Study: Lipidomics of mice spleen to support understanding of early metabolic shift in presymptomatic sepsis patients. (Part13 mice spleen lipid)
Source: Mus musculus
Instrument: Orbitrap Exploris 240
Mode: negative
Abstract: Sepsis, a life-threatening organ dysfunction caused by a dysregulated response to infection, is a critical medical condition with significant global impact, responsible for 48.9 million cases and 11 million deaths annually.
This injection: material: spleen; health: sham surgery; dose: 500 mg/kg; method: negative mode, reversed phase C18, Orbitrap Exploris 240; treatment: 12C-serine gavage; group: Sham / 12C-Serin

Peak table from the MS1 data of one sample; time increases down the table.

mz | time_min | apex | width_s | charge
807.609 | 14.02 | 1.6e5 | 5 | -
1252.213 | 14.02 | 1.6e5 | 6 | -
507.121 | 14.04 | 6.3e5 | 3 | 1
996.079 | 14.04 | 1.9e5 | 4 | 1
341.049 | 14.04 | 1.4e5 | 13 | -
1154.163 | 14.05 | 8.1e5 | 5 | 1
1146.134 | 14.05 | 7.5e5 | 5 | 1
1144.133 | 14.05 | 6.0e5 | 5 | 1
1120.241 | 14.05 | 5.9e5 | 3 | 1
1330.038 | 14.05 | 3.9e5 | 5 | 1
1328.043 | 14.05 | 2.7e5 | 4 | 1
995.077 | 14.05 | 1.9e5 | 5 | -
1234.262 | 14.05 | 1.5e5 | 3 | 1
1319.142 | 14.05 | 1.4e5 | 5 | 1
820.643 | 14.05 | 1.4e5 | 5 | 1
256.955 | 14.05 | 1.1e5 | 14 | -
1125.208 | 14.06 | 3.7e5 | 5 | 1
856.688 | 14.06 | 2.3e5 | 4 | 1
846.659 | 14.06 | 1.6e5 | 3 | -
789.144 | 14.07 | 5.3e5 | 4 | 1
747.136 | 14.07 | 4.2e5 | 5 | 1
637.589 | 14.07 | 2.1e5 | 6 | 1
1114.228 | 14.07 | 1.7e5 | 5 | -
922.691 | 14.07 | 1.2e5 | 5 | 1
1205.261 | 14.08 | 3.8e5 | 4 | 1
830.672 | 14.08 | 1.1e5 | 3 | -
205.840 | 14.09 | 2.1e5 | 12 | -
371.901 | 14.09 | 1.4e5 | 14 | -
720.371 | 14.10 | 3.7e5 | 4 | 1
219.845 | 14.10 | 2.5e5 | 13 | -
261.892 | 14.10 | 1.9e5 | 12 | -
1151.193 | 14.11 | 4.1e5 | 6 | 1
1270.071 | 14.11 | 2.9e5 | 3 | 1
1370.158 | 14.11 | 1.9e5 | 22 | 1
710.631 | 14.11 | 1.5e5 | 4 | 1
1268.072 | 14.11 | 1.5e5 | 3 | 1
502.138 | 14.11 | 1.4e5 | 12 | -
678.604 | 14.12 | 4.9e5 | 4 | 1
1206.099 | 14.12 | 2.8e5 | 5 | 1
692.619 | 14.12 | 2.8e5 | 4 | 1
756.591 | 14.12 | 2.3e5 | 7 | 1
668.575 | 14.12 | 2.0e5 | 4 | -
1204.099 | 14.12 | 1.7e5 | 6 | 1
1185.179 | 14.12 | 1.7e5 | 5 | 1
669.578 | 14.12 | 1.4e5 | 5 | 1
695.594 | 14.12 | 1.3e5 | 4 | 1
682.591 | 14.12 | 1.1e5 | 3 | 1
935.111 | 14.12 | 1.1e5 | 5 | 1
1229.204 | 14.13 | 6.2e5 | 6 | 1
1153.191 | 14.13 | 5.7e5 | 6 | 1
1148.142 | 14.13 | 4.1e5 | 3 | 1
1214.128 | 14.13 | 2.4e5 | 5 | 1
1140.109 | 14.13 | 1.8e5 | 3 | 1
229.921 | 14.13 | 1.2e5 | 12 | -
1150.138 | 14.14 | 5.7e5 | 3 | 1
1139.241 | 14.14 | 3.0e5 | 3 | 1
652.588 | 14.14 | 2.5e5 | 3 | 1
1180.206 | 14.14 | 2.3e5 | 5 | 1
215.868 | 14.14 | 1.5e5 | 12 | -
1138.109 | 14.14 | 1.1e5 | 3 | 1
910.659 | 14.15 | 3.1e5 | 4 | 1
1422.177 | 14.15 | 2.0e5 | 6 | 1
221.842 | 14.15 | 1.6e5 | 12 | -
859.660 | 14.15 | 1.4e5 | 3 | -
1421.178 | 14.15 | 1.2e5 | 10 | -
832.644 | 14.17 | 4.0e5 | 3 | 1
1243.238 | 14.17 | 3.4e5 | 4 | 1
1319.256 | 14.17 | 2.6e5 | 3 | 1
1242.237 | 14.17 | 2.5e5 | 4 | -
207.837 | 14.17 | 2.0e5 | 12 | -
1179.176 | 14.17 | 2.0e5 | 5 | -
1241.235 | 14.17 | 1.9e5 | 3 | -
1362.212 | 14.17 | 1.9e5 | 4 | -
1372.177 | 14.17 | 1.6e5 | 6 | 1
263.889 | 14.17 | 1.3e5 | 12 | -
493.242 | 14.17 | 1.3e5 | 13 | -
995.076 | 14.17 | 1.3e5 | 3 | -
217.866 | 14.17 | 1.1e5 | 12 | -
1313.206 | 14.17 | 1.1e5 | 6 | 1
1271.250 | 14.17 | 1.1e5 | 3 | -
521.082 | 14.18 | 2.4e5 | 8 | 1
806.605 | 14.18 | 1.3e5 | 4 | 1
1259.174 | 14.18 | 1.2e5 | 3 | 1
1285.195 | 14.18 | 1.2e5 | 3 | 1
874.698 | 14.18 | 1.2e5 | 3 | -
1145.207 | 14.19 | 1.5e5 | 3 | -
1400.184 | 14.20 | 8.7e5 | 5 | 1
1018.740 | 14.20 | 2.4e5 | 4 | 1
888.669 | 14.20 | 2.1e5 | 6 | 1
1335.304 | 14.20 | 2.0e5 | 4 | -
1191.231 | 14.21 | 3.8e5 | 4 | 1
1265.229 | 14.21 | 3.6e5 | 12 | 1
1099.272 | 14.21 | 2.4e5 | 4 | -
789.144 | 14.21 | 2.0e5 | 5 | -
1438.162 | 14.21 | 1.6e5 | 5 | 1
791.143 | 14.21 | 1.6e5 | 5 | -
1145.096 | 14.21 | 1.6e5 | 8 | 1
240.058 | 14.22 | 7.8e5 | 3 | -
203.087 | 14.22 | 6.8e5 | 4 | -
1347.324 | 14.22 | 6.4e5 | 4 | 1
